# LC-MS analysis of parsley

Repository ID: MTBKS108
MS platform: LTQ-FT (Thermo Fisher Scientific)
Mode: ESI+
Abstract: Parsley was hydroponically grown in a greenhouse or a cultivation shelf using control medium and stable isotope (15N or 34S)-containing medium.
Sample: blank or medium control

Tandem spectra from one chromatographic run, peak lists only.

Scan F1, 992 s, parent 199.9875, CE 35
111.0829 / 4
112.0899 / 3
158.9624 / 100
181.9930 / 7

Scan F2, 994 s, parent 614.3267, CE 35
360.3586 / 33
450.0053 / 59
524.9859 / 64
527.7061 / 34
567.6633 / 87
570.7079 / 13
572.1786 / 85
573.8773 / 49
577.9437 / 100
596.7468 / 98
597.8561 / 60
600.6385 / 37

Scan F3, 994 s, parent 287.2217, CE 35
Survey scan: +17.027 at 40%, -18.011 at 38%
125.0282 / 13
129.1280 / 4
163.0139 / 5
174.9864 / 7
183.0802 / 11
186.9972 / 16
189.0926 / 7
199.1416 / 11
216.1697 / 7
222.9979 / 17
224.9949 / 30
227.0078 / 7
242.8661 / 10
245.9709 / 20
259.2515 / 20
269.0331 / 100
270.1220 / 9
271.1545 / 17

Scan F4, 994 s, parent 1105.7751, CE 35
812.3094 / 100
1052.8481 / 37

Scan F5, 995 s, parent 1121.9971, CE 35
534.0986 / 3
626.0178 / 4
678.2128 / 8
765.7913 / 3
769.8564 / 3
778.2423 / 7
790.2435 / 4
878.1492 / 32
890.0875 / 32
990.2103 / 100
991.2955 / 9

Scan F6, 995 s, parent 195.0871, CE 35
88.8904 / 8
110.0343 / 4
132.9934 / 7
138.0484 / 100
151.0700 / 7
163.1041 / 3
176.9135 / 46
179.0570 / 4

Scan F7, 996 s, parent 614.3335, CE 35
419.1843 / 10
439.9879 / 16
484.8602 / 9
525.1618 / 6
546.2371 / 11
567.0691 / 26
569.6747 / 20
572.7142 / 37
575.4808 / 15
578.0004 / 13
583.7520 / 8
585.5051 / 33
588.6227 / 9
595.9805 / 100
597.6768 / 16

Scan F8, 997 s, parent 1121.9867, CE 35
561.9990 / 3
666.1230 / 14
667.0049 / 3
678.3374 / 3
767.1352 / 7
778.1220 / 26
778.9475 / 4
790.1188 / 8
870.1688 / 5
878.0549 / 32
878.9932 / 19
890.0397 / 35
970.0641 / 8
990.1331 / 100
1041.1217 / 5

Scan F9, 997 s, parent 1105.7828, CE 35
1090.8320 / 100

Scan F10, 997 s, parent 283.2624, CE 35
88.9381 / 8
95.0366 / 11
97.0987 / 9
120.9531 / 9
123.1123 / 6
133.0463 / 20
134.9697 / 13
149.1435 / 7
177.1149 / 15
191.1024 / 6
213.1157 / 11
237.1024 / 8
241.2546 / 11
242.0103 / 13
247.2259 / 27
265.1670 / 100
267.1159 / 30
268.1754 / 8

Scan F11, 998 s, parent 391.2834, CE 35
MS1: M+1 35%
149.0780 / 100
150.0176 / 41
166.8492 / 31
168.0224 / 19
241.8682 / 8
252.0690 / 17
259.9931 / 15
261.1720 / 13
269.1032 / 6
279.0034 / 17
280.0285 / 18
287.1554 / 9
302.8680 / 10
318.1147 / 7
364.0411 / 18
373.9277 / 25
375.0666 / 18
381.0705 / 6

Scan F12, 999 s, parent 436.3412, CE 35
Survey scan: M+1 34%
149.0422 / 4
278.9005 / 3
391.0865 / 100
417.5099 / 3
418.1119 / 7

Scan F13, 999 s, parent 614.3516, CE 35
327.0351 / 22
462.1398 / 13
502.9065 / 25
524.3235 / 7
533.7283 / 16
554.6964 / 43
567.8570 / 42
570.7858 / 12
573.1047 / 100
585.5470 / 31
596.1690 / 48
599.3880 / 28

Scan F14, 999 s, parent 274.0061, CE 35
122.0890 / 6
129.1149 / 7
162.9328 / 6
175.1898 / 8
185.0137 / 5
197.2004 / 8
200.1442 / 10
201.9261 / 12
217.1662 / 5
230.0005 / 11
233.0170 / 100
245.2377 / 9
246.0506 / 14
250.9410 / 28
253.0481 / 12
255.0494 / 27
256.0951 / 36
262.7847 / 17

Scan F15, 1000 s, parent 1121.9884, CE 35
664.1505 / 4
665.9248 / 4
677.9855 / 6
758.1672 / 11
778.1749 / 9
779.1615 / 5
878.2169 / 22
879.1785 / 5
890.2500 / 27
990.1523 / 100
991.1428 / 10
1094.7605 / 4

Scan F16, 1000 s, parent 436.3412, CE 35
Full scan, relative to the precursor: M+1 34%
148.9890 / 4
283.2252 / 4
341.0750 / 8
376.2792 / 4
378.8496 / 3
383.8536 / 3
391.0031 / 35
392.0713 / 100
392.6977 / 4
393.8327 / 7
395.8149 / 11
401.1234 / 3
409.9315 / 10
413.3053 / 7
416.0195 / 8
418.8471 / 18

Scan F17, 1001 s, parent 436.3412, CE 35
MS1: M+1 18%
391.0111 / 100
417.9566 / 3

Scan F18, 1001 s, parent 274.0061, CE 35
142.9928 / 8
151.1846 / 9
173.1754 / 8
177.1577 / 16
178.0657 / 8
183.2307 / 14
195.1546 / 7
201.2495 / 9
211.2636 / 7
228.1506 / 37
229.8608 / 16
231.2044 / 17
232.9950 / 72
245.9920 / 9
251.0125 / 14
255.2944 / 100
256.2810 / 33
261.8490 / 8

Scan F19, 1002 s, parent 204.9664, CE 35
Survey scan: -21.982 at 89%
89.0619 / 3
95.8674 / 4
130.1509 / 7
135.0391 / 13
147.0755 / 4
149.1604 / 21
158.9358 / 80
160.9188 / 54
162.1671 / 10
163.0987 / 39
164.0202 / 100
175.0300 / 10
176.9292 / 29
180.8650 / 12
181.9583 / 37
187.0528 / 53
190.0217 / 54

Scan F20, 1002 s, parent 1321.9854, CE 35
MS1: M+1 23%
543.2930 / 5
746.0602 / 4
766.3282 / 12
778.2184 / 5
838.2521 / 11
866.2097 / 10
878.2225 / 13
966.0179 / 16
978.1056 / 51
979.3396 / 8
990.1189 / 61
997.7264 / 4
1077.9512 / 20
1079.1482 / 8
1090.0100 / 92
1091.0209 / 6
1190.1125 / 100
1191.1714 / 10

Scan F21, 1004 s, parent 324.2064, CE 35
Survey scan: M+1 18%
212.1691 / 3
268.1492 / 100

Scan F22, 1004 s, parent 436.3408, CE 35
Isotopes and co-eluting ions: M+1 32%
390.2581 / 6
391.1116 / 100

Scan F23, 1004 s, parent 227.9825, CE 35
186.9147 / 100
210.0664 / 10

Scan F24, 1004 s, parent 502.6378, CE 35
220.1032 / 32
341.0804 / 31
429.0163 / 46
431.1128 / 20
437.0407 / 100
437.8058 / 21
455.9473 / 49
456.9494 / 17
462.1379 / 16
465.2627 / 31
476.8999 / 32
478.4843 / 69
483.4774 / 21
484.4218 / 91
485.5439 / 64
487.9202 / 16
489.7000 / 17
496.0353 / 27

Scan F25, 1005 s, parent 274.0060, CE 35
121.0309 / 6
135.1280 / 4
173.1056 / 4
189.0916 / 6
191.1643 / 17
202.1304 / 5
215.2176 / 14
215.9638 / 23
228.0264 / 14
230.1496 / 10
231.0016 / 8
232.9450 / 85
250.8977 / 9
252.0211 / 8
255.1775 / 100
256.1320 / 85
257.2068 / 4

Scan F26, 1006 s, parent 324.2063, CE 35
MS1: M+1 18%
212.1435 / 3
268.1523 / 100

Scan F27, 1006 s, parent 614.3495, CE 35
218.9241 / 4
313.1307 / 44
418.8967 / 8
488.8884 / 13
526.1417 / 14
551.5599 / 11
552.6611 / 11
559.9370 / 5
567.7060 / 28
570.7495 / 18
571.9266 / 5
582.9854 / 19
584.8541 / 13
587.5639 / 9
595.9475 / 100
596.6937 / 13
611.4968 / 10

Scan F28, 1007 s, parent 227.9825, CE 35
94.9099 / 3
186.8837 / 100
200.1326 / 6
205.0642 / 3
209.2641 / 3
210.0825 / 12
212.0361 / 4

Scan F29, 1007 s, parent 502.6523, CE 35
312.2986 / 18
331.0471 / 30
428.0754 / 22
430.7249 / 7
456.0885 / 52
457.5043 / 8
460.8020 / 24
471.4825 / 52
473.2038 / 19
480.0113 / 21
483.3133 / 21
484.1773 / 100
484.9510 / 12
486.8347 / 19

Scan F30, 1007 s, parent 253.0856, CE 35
98.9268 / 8
122.9508 / 7
128.9898 / 7
151.0511 / 21
152.1777 / 12
175.0014 / 12
176.9869 / 10
195.1488 / 9
197.1593 / 15
199.1936 / 5
207.1796 / 5
210.9552 / 7
211.9477 / 26
217.0360 / 5
225.1416 / 33
229.7974 / 7
235.0839 / 100
236.1619 / 6

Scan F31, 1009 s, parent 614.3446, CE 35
358.0751 / 8
451.9495 / 28
568.1172 / 27
571.1827 / 56
572.6002 / 9
573.9257 / 38
579.7381 / 38
591.8858 / 35
596.1689 / 100
596.8698 / 7

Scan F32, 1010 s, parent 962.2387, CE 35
885.2868 / 86
923.1898 / 92
934.5757 / 100
953.5034 / 34

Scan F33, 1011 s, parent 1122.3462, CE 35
543.2466 / 4
626.0090 / 4
677.9274 / 6
757.7115 / 3
765.9113 / 7
778.2937 / 17
878.0907 / 18
879.0504 / 11
890.1085 / 34
891.1187 / 7
990.1416 / 100
991.3096 / 11

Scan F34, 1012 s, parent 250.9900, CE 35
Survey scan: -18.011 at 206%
99.0371 / 6
107.0861 / 5
117.1245 / 10
136.0491 / 8
168.9140 / 5
173.2155 / 3
174.1464 / 4
174.9951 / 18
179.9801 / 10
205.0691 / 9
207.1524 / 5
208.2214 / 9
209.0611 / 15
209.9465 / 29
228.0358 / 7
232.8749 / 100
234.1291 / 10
234.9329 / 12

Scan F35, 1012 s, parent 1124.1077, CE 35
758.7919 / 76
778.9018 / 51
890.8025 / 94
892.5808 / 74
931.6295 / 100
991.2098 / 60
992.2551 / 67
993.0735 / 92

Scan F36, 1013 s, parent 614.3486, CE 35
233.1946 / 15
535.5209 / 10
555.0839 / 20
568.1823 / 9
569.0545 / 53
570.9968 / 22
572.8491 / 38
577.7147 / 14
590.4481 / 24
594.3935 / 6
595.5126 / 100
596.7555 / 20
597.4067 / 46

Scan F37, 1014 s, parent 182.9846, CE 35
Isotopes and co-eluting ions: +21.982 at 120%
141.8486 / 100
164.9968 / 3

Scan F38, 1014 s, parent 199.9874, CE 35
158.8324 / 100
182.0724 / 9

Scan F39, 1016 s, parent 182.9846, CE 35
141.8741 / 100
165.0354 / 4

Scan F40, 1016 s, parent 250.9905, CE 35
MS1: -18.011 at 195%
117.0479 / 18
129.0055 / 6
136.1212 / 20
153.0933 / 6
175.0254 / 42
180.1320 / 18
191.1837 / 16
192.9593 / 7
205.0370 / 12
209.0398 / 31
209.9070 / 34
223.0446 / 8
226.8283 / 5
232.0279 / 7
232.9590 / 100
233.9829 / 6
235.0328 / 13
235.7327 / 6

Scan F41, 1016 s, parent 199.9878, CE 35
111.1218 / 4
122.1656 / 3
158.9395 / 100
181.8839 / 9

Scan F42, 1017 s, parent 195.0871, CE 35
88.9765 / 14
110.0952 / 5
132.9772 / 15
138.0434 / 100
151.0425 / 6
176.8905 / 44

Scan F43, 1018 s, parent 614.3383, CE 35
357.9525 / 21
490.5665 / 66
556.3969 / 51
558.3422 / 11
569.0380 / 100
572.9455 / 12
576.1389 / 9
581.9206 / 14
585.0677 / 22
587.3552 / 22
590.5620 / 16
591.7319 / 67
592.8654 / 12
594.4118 / 19
595.8018 / 61
606.0718 / 32

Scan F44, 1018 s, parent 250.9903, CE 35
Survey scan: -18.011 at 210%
116.9409 / 25
134.9231 / 5
136.1377 / 11
137.1441 / 6
175.0991 / 41
180.1560 / 11
187.2013 / 5
193.0973 / 6
205.1980 / 9
208.9891 / 39
209.9879 / 39
226.8063 / 9
227.8463 / 10
233.0935 / 100
233.9210 / 7
234.9960 / 27
235.9533 / 6
242.0625 / 6

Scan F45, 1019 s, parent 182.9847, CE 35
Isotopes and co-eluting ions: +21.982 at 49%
141.8729 / 100

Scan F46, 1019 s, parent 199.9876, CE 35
82.9144 / 3
112.0950 / 3
158.8382 / 100
182.0611 / 8

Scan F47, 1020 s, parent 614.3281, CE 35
485.7593 / 23
489.8646 / 64
525.7288 / 22
526.8262 / 10
531.0541 / 22
544.8964 / 40
568.5047 / 66
575.1476 / 11
577.9413 / 34
590.8155 / 33
595.8979 / 100
596.7443 / 34

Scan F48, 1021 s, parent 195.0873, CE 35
89.0293 / 10
133.0586 / 9
137.9646 / 100
139.0805 / 3
151.0707 / 6
176.9887 / 52

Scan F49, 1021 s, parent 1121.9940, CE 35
754.4435 / 3
778.2237 / 14
779.2130 / 6
790.3272 / 3
866.3800 / 3
878.2395 / 22
879.2411 / 8
890.1415 / 26
891.3239 / 3
969.9469 / 3
990.1074 / 100
991.0824 / 27
1104.0581 / 5

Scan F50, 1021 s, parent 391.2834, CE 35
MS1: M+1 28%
148.9581 / 100
149.9673 / 19
166.9198 / 25
168.0557 / 5
252.9452 / 5
261.0266 / 9
279.9260 / 35
296.1080 / 7
303.0047 / 7
332.8751 / 4
347.1392 / 12
350.4257 / 8
352.2523 / 5
355.7082 / 5
366.7678 / 4
374.0931 / 40
375.2437 / 23
382.9093 / 10

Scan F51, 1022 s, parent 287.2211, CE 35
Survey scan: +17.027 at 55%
124.8862 / 18
175.0344 / 13
191.2468 / 17
199.0253 / 40
207.8669 / 7
222.9738 / 10
225.0274 / 76
227.0132 / 14
229.2106 / 7
240.2058 / 11
241.1023 / 12
245.2110 / 9
245.8801 / 30
246.9687 / 9
259.2786 / 13
269.1595 / 100
271.0983 / 11
280.1131 / 9

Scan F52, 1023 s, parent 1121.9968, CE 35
545.9844 / 4
654.2326 / 6
658.0826 / 4
666.2394 / 4
678.0894 / 7
766.0894 / 9
767.1062 / 4
778.1733 / 17
870.3282 / 3
878.2231 / 25
879.2002 / 7
890.1571 / 37
891.2129 / 4
990.1438 / 100
991.1340 / 32
1106.4297 / 6

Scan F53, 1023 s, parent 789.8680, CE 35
743.4697 / 39
744.7170 / 100
748.1848 / 74
749.8448 / 24
753.9874 / 68
770.5884 / 34

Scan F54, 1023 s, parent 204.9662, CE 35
121.1007 / 9
122.1502 / 7
133.0044 / 21
134.0412 / 6
134.9189 / 7
139.8653 / 5
149.1232 / 23
158.8202 / 61
161.0555 / 54
163.0544 / 70
163.8940 / 100
172.1035 / 8
175.1391 / 8
176.9068 / 37
182.0385 / 50
186.9280 / 48
188.1562 / 10
189.9367 / 75

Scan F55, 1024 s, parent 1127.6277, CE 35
1048.3628 / 39
1112.6532 / 100

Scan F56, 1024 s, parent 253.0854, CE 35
106.9112 / 4
128.9845 / 4
133.0794 / 13
151.0019 / 53
167.1488 / 5
171.1114 / 6
175.0282 / 31
176.8771 / 21
195.1353 / 8
197.1005 / 15
207.0931 / 11
209.0534 / 5
211.0668 / 8
211.9751 / 29
225.1354 / 36
229.7581 / 4
235.0544 / 100
244.1678 / 6

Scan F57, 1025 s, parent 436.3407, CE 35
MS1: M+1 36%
391.0544 / 100
395.9682 / 4
417.8413 / 6
418.8977 / 6

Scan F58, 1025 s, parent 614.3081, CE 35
470.3342 / 43
487.1260 / 9
524.9935 / 17
534.1185 / 31
535.8134 / 9
551.8621 / 28
552.9095 / 23
560.7881 / 9
568.8511 / 15
569.7076 / 25
574.8805 / 9
578.8865 / 55
593.6785 / 57
596.1002 / 100
596.8818 / 44
599.6668 / 38

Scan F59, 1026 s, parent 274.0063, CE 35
106.9044 / 30
111.0044 / 9
165.2027 / 8
167.1589 / 8
172.9474 / 8
174.1396 / 10
176.0512 / 8
178.0795 / 35
199.8944 / 9
201.1867 / 9
202.8991 / 20
204.1187 / 13
227.2248 / 19
227.8590 / 10
232.9487 / 100
246.0393 / 16
255.1774 / 90
255.9281 / 76

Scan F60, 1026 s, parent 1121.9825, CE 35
555.2887 / 3
564.4205 / 4
634.4272 / 4
666.2922 / 10
667.1437 / 3
766.3419 / 3
775.2257 / 4
778.2384 / 9
779.0835 / 4
878.1743 / 15
879.0284 / 5
890.2043 / 37
890.9506 / 6
970.3452 / 4
990.1373 / 100
991.1530 / 6

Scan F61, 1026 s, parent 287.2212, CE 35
124.9397 / 71
132.9521 / 19
135.1760 / 22
163.1617 / 40
189.1831 / 27
197.1321 / 12
198.9822 / 17
222.9837 / 53
225.0042 / 92
231.2260 / 14
241.0984 / 74
241.9821 / 13
245.9610 / 100
256.9968 / 18
259.1374 / 83
259.8001 / 30
273.0256 / 17
275.0728 / 25

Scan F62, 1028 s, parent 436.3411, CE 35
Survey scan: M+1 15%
149.1125 / 6
390.9170 / 100
418.0231 / 5

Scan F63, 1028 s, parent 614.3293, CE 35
359.1221 / 51
468.9288 / 11
517.9931 / 20
567.9029 / 100
572.7972 / 63
574.5426 / 40
578.8335 / 16
595.7916 / 96
596.4433 / 13
597.4092 / 26

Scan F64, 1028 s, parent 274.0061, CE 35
131.1382 / 6
144.1287 / 4
148.9673 / 11
161.1609 / 12
175.1977 / 11
190.1361 / 4
192.9327 / 7
200.9083 / 4
201.9641 / 7
203.0055 / 20
216.1099 / 6
230.1154 / 8
232.8922 / 100
244.9677 / 11
246.0924 / 7
256.2300 / 35
259.0817 / 15
269.1935 / 3

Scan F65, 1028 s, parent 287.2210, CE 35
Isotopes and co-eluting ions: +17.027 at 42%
124.9911 / 7
149.1357 / 13
160.8161 / 5
162.9763 / 7
186.9066 / 12
199.2112 / 13
223.0662 / 19
224.9302 / 21
227.1097 / 10
228.9119 / 7
232.0368 / 6
241.1928 / 17
246.0011 / 30
268.9855 / 100
269.9126 / 20
271.0649 / 8
271.9471 / 9
272.8837 / 9

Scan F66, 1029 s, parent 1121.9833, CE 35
484.0098 / 4
555.0032 / 5
566.1426 / 3
646.3068 / 4
665.9880 / 3
766.0506 / 9
767.1919 / 9
778.2778 / 11
779.2144 / 4
790.1854 / 4
878.1051 / 14
879.0387 / 7
890.1772 / 29
990.1616 / 100
991.1853 / 17

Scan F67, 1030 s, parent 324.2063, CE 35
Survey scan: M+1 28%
212.0920 / 3
268.1115 / 100

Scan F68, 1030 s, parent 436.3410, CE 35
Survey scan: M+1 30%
148.9888 / 9
278.9175 / 5
390.0365 / 3
391.0897 / 100

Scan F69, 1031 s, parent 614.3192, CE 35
326.2015 / 28
492.9748 / 15
493.7999 / 46
567.8423 / 47
569.8879 / 24
571.0652 / 45
572.5537 / 7
573.1568 / 29
577.7671 / 59
595.8813 / 100
599.8909 / 22

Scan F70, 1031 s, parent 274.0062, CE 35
108.8854 / 9
148.9739 / 16
162.9917 / 5
172.1664 / 7
203.0962 / 17
215.0891 / 13
217.0536 / 5
228.2828 / 5
232.9199 / 100
237.9308 / 8
243.7555 / 5
245.0602 / 16
245.9142 / 9
246.7802 / 24
255.2625 / 17
256.1851 / 46
256.9822 / 12
258.3234 / 13

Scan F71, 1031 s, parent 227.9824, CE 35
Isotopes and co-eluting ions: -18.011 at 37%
186.9982 / 100
209.8243 / 9
212.0597 / 4

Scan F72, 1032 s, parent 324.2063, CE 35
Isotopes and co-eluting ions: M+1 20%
268.1477 / 100

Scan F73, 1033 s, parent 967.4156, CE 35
903.5035 / 26
921.8001 / 100
940.2649 / 65
947.5822 / 23

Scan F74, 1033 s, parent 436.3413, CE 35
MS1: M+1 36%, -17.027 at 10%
201.1780 / 4
208.7892 / 4
226.2822 / 6
260.9647 / 14
299.2896 / 6
378.1021 / 12
391.0158 / 35
392.1150 / 100
396.0261 / 15
397.0434 / 5
401.4592 / 5
406.9502 / 9
408.7582 / 14
416.2129 / 5
418.8840 / 25
420.2192 / 8
421.3223 / 6
428.1253 / 10
